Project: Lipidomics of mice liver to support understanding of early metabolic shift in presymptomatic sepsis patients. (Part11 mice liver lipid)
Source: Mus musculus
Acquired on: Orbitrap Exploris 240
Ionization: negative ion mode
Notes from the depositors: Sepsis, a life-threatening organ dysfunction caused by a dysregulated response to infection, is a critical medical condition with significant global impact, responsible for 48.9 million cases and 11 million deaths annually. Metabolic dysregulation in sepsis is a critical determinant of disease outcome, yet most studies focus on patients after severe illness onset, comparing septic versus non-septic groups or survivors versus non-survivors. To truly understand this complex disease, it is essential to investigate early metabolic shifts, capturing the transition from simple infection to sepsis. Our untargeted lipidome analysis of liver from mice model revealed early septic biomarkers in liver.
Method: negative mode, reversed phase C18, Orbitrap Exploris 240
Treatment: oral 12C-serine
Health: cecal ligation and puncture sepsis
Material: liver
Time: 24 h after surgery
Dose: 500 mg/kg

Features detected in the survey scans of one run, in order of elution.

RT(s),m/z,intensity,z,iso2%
622,1050.447,6.9e4,-,-
622,940.484,5.3e4,-,-
622,976.453,4.9e4,-,-
623,918.487,2.0e5,-,-
623,982.461,1.3e5,-,-
623,892.606,1.1e5,-,-
623,934.468,8.0e4,-,-
623,949.458,7.3e4,-,-
623,961.481,6.2e4,1,-
623,305.215,6.0e4,-,-
623,1116.431,5.6e4,1,-
624,954.458,2.3e5,-,-
624,892.484,2.0e5,-,-
624,882.520,1.4e5,-,-
624,789.612,8.9e4,-,-
624,922.462,8.6e4,-,-
624,840.470,8.0e4,-,-
624,696.488,6.4e4,-,-
624,1016.427,5.9e4,-,-
624,743.139,5.1e4,-,-
624,826.495,2.6e5,1,-
624,1010.478,1.2e5,-,-
624,1028.462,1.0e5,-,-
624,449.312,8.7e4,-,-
624,968.502,7.9e4,-,-
624,312.172,6.3e4,-,-
624,1111.421,5.9e4,-,-
624,815.627,4.9e4,-,-
625,421.226,2.5e5,1,-
625,915.472,1.7e5,1,36
625,996.501,1.5e5,-,-
625,291.200,7.6e4,-,-
625,1079.467,6.4e4,-,-
625,853.516,6.3e4,-,-
625,1017.497,5.9e4,-,-
625,362.874,5.9e4,-,-
625,978.497,2.6e5,1,-
625,343.995,2.2e5,-,-
625,948.507,2.1e5,1,-
625,277.184,1.2e5,-,-
625,344.135,9.6e4,-,-
625,983.461,8.8e4,1,-
625,293.178,8.4e4,-,-
625,1042.427,6.2e4,1,-
625,227.492,5.4e4,-,-
626,1027.459,2.0e5,-,-
626,913.481,1.6e5,-,-
626,929.378,1.0e5,-,-
626,203.074,1.0e5,-,-
626,943.570,9.2e4,-,-
626,780.554,6.8e4,-,-
627,829.535,2.4e5,1,21
627,953.470,2.0e5,-,-
627,887.489,1.8e5,-,-
627,920.461,1.4e5,-,-
627,866.464,1.4e5,1,-
627,930.521,1.2e5,-,-
627,997.504,9.5e4,-,-
627,927.380,8.3e4,1,-
627,1058.476,8.1e4,-,-
627,1025.254,7.9e4,-,-
627,1012.481,6.1e4,-,-
627,353.200,5.6e4,-,-
627,231.932,2.2e5,-,-
627,910.430,6.9e4,-,-
627,1044.433,6.4e4,1,-
628,914.472,2.4e5,-,-
628,201.071,1.0e5,-,-
628,1064.488,8.3e4,1,-
628,1084.416,7.7e4,-,-
628,581.526,7.0e4,-,-
628,889.470,6.2e4,-,-
628,1030.472,6.1e4,-,-
628,923.465,5.5e4,-,-
629,904.520,1.8e5,-,-
629,492.362,1.4e5,1,-
629,899.505,1.1e5,-,-
629,893.489,1.0e5,-,-
629,1016.493,9.2e4,-,-
629,593.123,6.1e4,-,-
629,1021.457,6.0e4,-,-
629,1026.252,5.9e4,1,-
629,926.501,5.4e4,-,-
629,951.512,5.4e4,-,-
629,203.087,2.2e5,-,-
629,942.566,1.6e5,-,-
629,1025.453,1.5e5,-,-
629,1011.480,9.1e4,-,-
629,265.148,8.5e4,-,-
629,921.466,7.5e4,-,-
629,309.174,6.3e4,-,-
629,883.520,4.9e4,-,-
630,912.472,2.5e5,-,-
630,957.465,1.5e5,1,-
630,297.153,1.5e5,-,-
630,1087.424,8.5e4,-,-
630,924.458,8.4e4,1,-
630,1002.455,6.0e4,1,-
630,1018.430,5.5e4,-,-
631,1094.442,2.5e5,1,-
